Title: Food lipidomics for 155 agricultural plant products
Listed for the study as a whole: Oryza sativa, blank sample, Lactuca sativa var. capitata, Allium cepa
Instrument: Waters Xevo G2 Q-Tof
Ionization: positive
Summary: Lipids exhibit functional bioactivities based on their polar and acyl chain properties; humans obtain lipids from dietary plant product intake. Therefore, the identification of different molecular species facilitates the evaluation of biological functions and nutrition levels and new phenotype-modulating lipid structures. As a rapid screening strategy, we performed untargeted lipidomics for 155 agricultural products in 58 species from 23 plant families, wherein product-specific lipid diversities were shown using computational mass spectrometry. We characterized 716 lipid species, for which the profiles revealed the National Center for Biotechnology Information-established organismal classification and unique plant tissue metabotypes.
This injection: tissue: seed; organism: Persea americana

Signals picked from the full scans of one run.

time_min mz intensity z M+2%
3.12 295.263 3.7e3 - -
3.12 209.079 2.5e3 - -
3.12 351.326 1.9e3 - -
3.13 460.363 8.9e3 - -
3.15 461.360 2.7e3 - -
3.17 395.354 6.5e3 1 -
3.18 371.316 4.3e3 1 -
3.19 710.515 2.0e3 1 -
3.21 307.227 2.3e3 - -
3.26 383.366 5.4e3 1 -
3.26 585.416 3.3e3 1 -
3.27 580.456 3.2e3 - -
3.28 754.534 2.1e3 - -
3.31 307.224 2.0e3 - -
3.34 338.342 2.1e4 1 -
3.38 728.533 2.6e3 - -
3.39 397.383 3.9e4 1 7
3.39 594.472 2.8e4 1 6
3.39 1175.875 3.2e3 1 33
3.39 307.228 2.1e3 - -
3.39 1171.919 2.0e3 - -
3.42 599.430 4.5e3 - -
3.46 419.316 2.3e3 - -
3.48 740.520 3.1e3 1 -
3.49 569.429 3.7e3 1 -
3.49 568.427 6.1e3 - -
3.51 399.347 2.4e3 1 -
3.52 954.614 5.1e3 1 22
3.52 959.569 2.4e3 1 21
3.53 833.516 5.3e3 1 22
3.54 850.547 6.2e3 1 17
3.54 573.485 4.5e3 1 11
3.54 712.534 3.3e3 1 -
3.55 722.554 1.9e3 1 -
3.57 860.554 2.6e3 1 -
3.57 714.541 2.3e3 - -
3.57 876.559 4.1e3 1 -
3.58 265.217 2.2e3 - -
3.58 859.530 2.7e3 - -
3.58 599.504 2.5e3 - -
3.58 295.264 2.0e3 - -
3.64 265.215 2.7e3 - -
3.67 742.538 5.1e3 - -
3.68 837.554 4.9e3 1 -
3.71 956.628 5.9e4 1 18
3.71 852.557 4.1e4 1 -
3.71 835.532 4.1e4 - -
3.71 575.503 3.7e4 1 8
3.71 961.581 4.4e3 1 -
3.71 615.505 2.6e3 - -
3.73 754.536 4.0e3 1 -
3.76 794.566 3.7e3 - -
3.76 878.575 3.7e3 - -
3.76 861.552 3.1e3 - -
3.79 792.560 2.9e4 - -
3.79 715.553 2.6e4 - -
3.79 696.538 2.4e4 1 13
3.79 736.523 2.4e3 - -
3.79 717.558 2.1e3 - -
3.81 780.552 4.4e4 1 -
3.81 764.541 1.3e4 1 14
3.81 427.378 8.5e3 - -
3.81 747.517 6.9e3 - -
3.81 738.508 5.1e3 - -
3.84 932.629 1.2e4 - -
3.84 742.538 6.4e3 1 -
3.86 429.373 1.4e4 1 -
3.86 730.536 6.3e3 1 10
3.88 958.646 2.0e5 1 18
3.88 768.555 1.2e4 1 13
3.88 963.604 9.5e3 - -
3.88 839.569 4.8e3 - -
3.92 577.520 1.3e4 1 -
3.92 617.513 8.4e3 - -
3.95 756.554 6.1e4 1 -
3.95 551.504 1.7e4 - -
3.95 723.521 7.3e3 1 -
3.95 714.506 5.1e3 1 7
3.98 794.577 9.6e4 1 -
3.98 615.499 1.5e4 - -
3.98 946.649 6.7e3 - -
3.98 766.565 3.0e3 - -
3.98 265.217 2.5e3 - -
3.98 808.588 2.0e3 - -
4.01 782.569 4.5e5 1 14
4.01 749.536 4.7e3 - -
4.01 1564.142 3.0e3 - -
4.04 744.552 9.0e3 1 -
4.04 840.621 5.0e3 - -
4.04 786.575 2.7e3 - -
4.07 934.647 1.3e5 1 19
4.11 770.571 4.0e4 1 11
4.11 732.555 1.5e4 1 12
4.11 781.590 2.1e3 - -
4.15 960.662 1.2e5 1 -
4.15 732.550 1.2e4 1 15
4.21 758.568 4.8e5 1 13
4.21 796.591 2.4e5 1 16
4.21 716.522 1.0e5 1 11
4.21 1475.090 7.3e3 - -
4.21 599.503 4.3e3 - -
4.21 337.272 4.2e3 - -
4.21 780.565 3.5e3 - -
4.25 1542.150 5.5e3 - -
4.25 1500.092 3.5e3 1 -
4.25 758.445 2.1e3 - -
4.28 784.584 4.1e5 1 15
4.28 742.537 3.3e4 1 -
4.28 842.634 4.3e3 1 -
4.31 936.662 1.2e5 - -
4.31 938.665 2.5e4 - -
4.31 746.570 1.1e4 1 -
4.31 974.685 2.5e3 - -
4.35 962.676 4.2e4 1 19
4.35 430.379 2.7e4 - -
4.35 429.372 1.5e4 - -
4.35 313.271 1.9e3 - -
4.39 772.587 4.7e4 1 7
4.39 962.681 3.4e4 1 24
4.39 810.601 1.3e4 1 25
4.39 967.632 4.1e3 - -
4.39 293.247 4.1e3 - -
4.45 337.276 2.6e3 - -
4.45 814.600 2.5e3 - -
4.49 798.607 1.1e5 1 14
4.49 718.538 1.7e4 1 3
4.49 619.529 1.1e4 1 -
4.49 803.564 5.3e3 - -
4.49 601.521 3.3e3 - -
4.49 339.288 2.0e3 - -
4.51 760.584 2.7e5 1 14
4.53 818.644 2.8e3 1 -
4.55 744.555 5.0e3 1 -
4.55 824.626 3.3e3 1 14
4.56 786.599 1.2e5 1 15
4.56 632.526 4.6e3 1 -
4.56 844.652 1.9e3 - -
4.60 802.639 4.6e3 1 -
4.61 321.278 4.1e3 1 -
4.66 295.262 9.9e3 1 -
4.68 537.534 1.8e4 - -
4.68 774.605 7.1e3 1 15
4.70 812.615 1.2e4 1 -
4.75 800.622 1.5e4 1 16
4.75 319.263 4.5e3 - -
4.79 608.524 7.7e3 1 18
4.81 816.654 4.2e4 1 14
4.81 838.638 4.4e3 1 -
4.84 634.540 3.5e4 1 12
4.84 617.512 4.8e3 - -
4.84 676.582 3.8e3 - -
4.90 610.184 2.0e3 - -
4.91 608.524 5.4e3 1 -
4.93 584.523 2.5e3 - -
4.93 636.559 2.0e3 1 -
4.95 622.540 2.5e3 1 -
4.96 655.525 2.0e3 - -
4.97 295.263 1.0e4 1 -
4.98 798.646 2.6e3 1 -
4.98 788.614 4.7e3 1 -
5.00 634.540 6.1e3 1 -
5.02 814.631 3.6e3 1 -
5.02 852.655 2.4e3 1 -
5.04 830.670 1.2e4 1 13
5.06 663.452 4.3e4 1 12
5.06 680.479 1.3e4 1 -
5.06 721.504 8.2e3 - -
5.06 652.589 4.4e3 1 -
5.06 576.505 2.6e3 - -
5.06 708.511 2.3e3 1 -
5.08 610.539 6.9e4 1 9
5.08 313.273 7.3e3 1 -
5.08 615.493 7.3e3 1 -
5.08 337.272 4.7e3 - -
5.08 652.581 4.2e3 - -
5.08 624.552 2.7e3 1 -
5.10 782.562 2.1e3 1 -
5.15 636.555 4.9e4 1 12
5.15 565.565 1.8e4 1 9
5.15 619.526 3.4e3 1 -
5.15 642.516 2.4e3 1 -
5.15 339.291 2.0e3 1 -
5.15 677.575 1.9e3 - -
5.16 619.532 3.0e3 1 -
5.16 601.521 2.7e3 - -
5.23 676.550 9.6e3 1 -
5.24 638.572 3.7e3 1 6
5.28 844.686 3.3e4 1 16
5.28 866.666 4.9e3 1 13
5.28 682.632 4.2e3 1 10
5.28 867.666 2.7e3 1 -
5.29 786.601 2.3e3 - -
5.34 636.555 5.8e3 1 -
5.37 684.207 2.0e3 - -
5.39 617.513 4.9e3 1 -
5.39 313.272 4.4e3 1 -
5.39 654.601 4.0e3 1 28
5.39 626.572 2.1e3 - -
5.40 612.557 4.2e4 1 9
5.40 577.520 4.6e3 1 -
5.40 595.531 4.5e3 1 -
5.40 313.274 4.4e3 1 -
5.41 653.577 2.0e3 - -
5.45 826.679 4.5e3 1 25
5.48 638.572 2.9e4 1 12
5.48 652.556 9.3e3 1 13
5.48 339.290 4.9e3 1 -
5.48 643.527 3.0e3 1 -
5.50 680.613 3.5e3 1 10
5.50 621.546 2.2e3 - -
5.51 858.705 8.0e3 1 15
5.52 880.686 2.2e3 - -
5.55 800.618 6.7e3 1 -
5.57 678.567 1.2e4 1 -
5.58 1094.801 2.1e3 - -
5.62 664.588 3.5e3 1 -
5.63 391.283 2.0e3 - -
5.63 593.599 4.6e3 - -
5.67 1070.803 2.0e3 1 -
5.67 854.687 7.5e3 1 20
5.69 840.693 2.2e3 - -
5.71 978.754 2.1e3 1 -
5.74 894.706 2.2e3 - -
5.75 873.724 4.1e3 1 -
5.77 872.721 7.6e3 - -
5.78 1004.768 3.1e3 1 -
5.79 814.634 4.6e3 1 -
5.80 842.686 1.0e4 1 -
5.83 654.568 6.5e3 - -
5.83 830.687 3.6e3 1 -
5.88 517.296 6.0e3 1 -
5.89 684.652 3.1e3 1 -
5.90 519.297 5.6e3 1 6
5.91 680.582 6.8e3 1 13
5.94 666.610 2.8e3 - -
5.95 862.663 2.9e3 - -
5.97 856.703 7.8e4 1 20
5.97 397.382 3.7e3 1 -
5.98 861.658 5.2e3 - -
5.98 391.284 2.1e3 - -
5.98 980.773 2.1e3 1 -
6.02 818.687 3.4e3 1 17
6.04 828.648 8.8e3 - -
6.04 830.667 2.0e3 - -
6.05 829.653 4.5e3 - -
6.11 668.652 4.7e3 - -
6.12 844.700 3.3e3 1 -
6.12 669.659 1.9e3 - -
6.14 871.574 3.4e3 - -
6.17 397.382 3.4e3 - -
6.17 872.580 2.3e3 1 -
6.18 832.703 2.5e4 1 18
6.19 837.661 3.9e3 1 -
6.28 858.719 2.2e4 1 19
6.28 863.674 3.6e3 - -
6.30 842.664 2.1e3 1 22
6.35 830.664 2.3e3 1 -
6.80 598.557 2.4e3 - -
6.80 391.284 2.2e3 - -
6.91 391.284 2.1e3 - -
7.06 391.284 2.0e3 - -
7.17 890.720 4.5e3 - -
7.19 891.724 2.8e3 1 -
7.19 600.572 3.1e3 1 10
7.22 852.706 3.0e3 1 -
7.32 840.704 3.5e3 1 -
7.36 866.722 7.5e3 1 -
7.42 816.708 2.2e3 1 -
7.44 892.740 4.1e4 1 22
7.44 934.777 6.6e3 1 16
7.44 897.697 2.4e3 1 27
7.45 933.767 4.6e3 - -
7.48 895.751 2.8e3 - -
7.50 854.724 1.7e4 1 21
7.50 895.764 3.1e3 - -
7.52 883.754 2.6e3 1 -
7.54 842.724 1.2e4 1 21
7.54 922.767 2.0e3 1 -
7.55 880.741 8.0e3 1 -
7.61 911.787 3.6e3 1 -
7.63 909.767 5.6e3 - -
7.63 873.694 2.9e3 1 -
7.64 868.740 5.6e4 1 22
7.64 910.777 6.8e3 - -
7.64 892.744 2.6e3 1 -
7.66 830.724 5.7e3 1 17
7.66 628.604 2.2e3 1 -
7.68 1010.844 3.3e3 1 32
7.70 894.755 2.0e5 1 22
7.70 936.792 1.8e4 1 11
7.70 935.784 1.4e4 - -
7.70 899.712 5.6e3 1 -
7.70 818.725 5.2e3 1 18
7.70 922.786 4.6e3 - -
7.70 908.766 3.0e3 - -
7.70 1024.855 2.0e3 1 -
7.70 964.790 1.9e3 1 -
7.77 856.740 3.3e4 1 22
7.80 880.717 2.7e4 1 -
7.80 924.791 5.0e3 - -
7.80 197.079 2.1e3 - -
7.82 882.753 4.3e4 1 20
7.82 844.740 3.7e4 1 20
7.82 921.757 6.0e3 - -
7.82 920.771 5.5e3 - -
7.82 923.778 4.1e3 - -
7.82 847.749 2.0e3 - -
7.86 766.648 3.8e3 - -
7.88 950.785 8.9e3 1 -
7.90 875.713 5.8e3 - -
7.90 908.772 2.8e3 1 -
7.92 912.792 1.7e4 1 -
7.92 911.781 1.5e4 - -
7.92 986.837 3.3e3 1 19
7.92 891.680 1.9e3 - -
7.94 870.753 2.2e5 1 21
7.98 896.769 4.2e5 1 21
7.98 938.805 2.6e4 1 18
7.98 937.797 2.5e4 - -
7.98 901.730 6.7e3 1 -
7.98 966.813 3.9e3 1 24
7.98 1012.853 3.7e3 1 22
7.98 917.697 2.3e3 1 -
8.00 832.741 1.2e4 1 23
8.04 858.755 3.4e4 1 19
8.04 820.737 2.1e4 1 20
8.07 922.784 2.7e4 1 23
8.07 964.821 3.1e3 - -
8.11 846.752 1.2e5 1 21
8.11 884.770 6.1e4 1 20
8.11 887.779 1.2e4 1 -
8.11 926.803 6.2e3 - -
8.11 952.806 4.1e3 - -
8.11 963.824 2.7e3 - -
8.15 952.793 1.5e4 1 -
8.18 910.782 8.6e3 1 -
8.18 935.773 3.0e3 - -
8.21 913.794 2.9e4 - -
8.21 914.804 2.8e4 1 -
8.21 877.725 7.8e3 - -
8.21 893.699 2.8e3 - -
8.24 872.767 5.0e5 1 20
8.24 988.854 5.2e3 - -
8.24 943.817 3.8e3 1 -
8.24 1002.866 3.2e3 1 -
8.27 898.783 3.7e5 1 22
8.27 939.811 2.0e4 - -
8.31 940.819 2.0e4 1 -
8.31 834.752 8.7e3 1 22
8.31 903.740 5.0e3 1 -
8.31 1014.868 4.4e3 1 -
8.31 968.827 3.5e3 - -
8.37 860.769 4.0e4 1 18
8.40 924.803 7.0e4 1 24
8.40 886.786 4.3e4 1 20
8.40 822.755 2.5e4 - -
8.40 928.812 8.6e3 1 16
8.40 966.842 6.1e3 1 -
8.40 965.830 5.1e3 - -
8.43 938.809 2.5e3 - -
8.47 848.771 2.3e5 1 20
8.47 889.800 1.5e4 - -
8.47 890.810 1.4e4 1 17
8.47 954.817 7.0e3 1 34
8.47 853.729 4.1e3 1 -
8.47 964.858 3.3e3 - -
8.50 912.803 9.4e3 1 -
8.50 950.823 4.7e3 1 -
8.52 874.786 4.7e5 1 19
8.52 915.813 2.6e4 - -
8.52 916.822 2.6e4 1 14
8.52 879.743 6.2e3 - -
8.52 990.862 4.9e3 - -
8.52 880.732 2.0e3 - -
8.55 991.878 2.7e3 - -
8.55 945.826 2.6e3 1 -
8.55 1004.883 2.1e3 1 19
8.55 895.709 1.9e3 1 -
8.59 900.801 2.3e5 1 23
8.62 942.839 1.5e4 1 -
8.62 941.828 1.4e4 - -
8.62 905.752 5.0e3 1 -
8.62 836.769 3.5e3 1 10
8.62 1016.885 2.7e3 - -
8.70 926.817 8.4e4 1 25
8.70 862.785 1.9e4 1 18
8.70 967.846 7.2e3 - -
8.70 931.773 3.2e3 1 -
8.72 968.853 7.3e3 1 -
8.76 888.800 1.7e4 1 -
8.78 824.771 1.2e4 1 14
8.78 865.795 2.0e3 - -
8.82 892.825 1.2e4 1 -
8.82 891.814 1.2e4 - -
8.82 914.816 6.5e3 1 -
8.82 855.743 3.8e3 - -
8.82 980.879 2.2e3 - -
8.84 850.786 1.5e5 1 16
8.84 952.836 1.9e4 1 27
8.84 966.871 3.0e3 - -
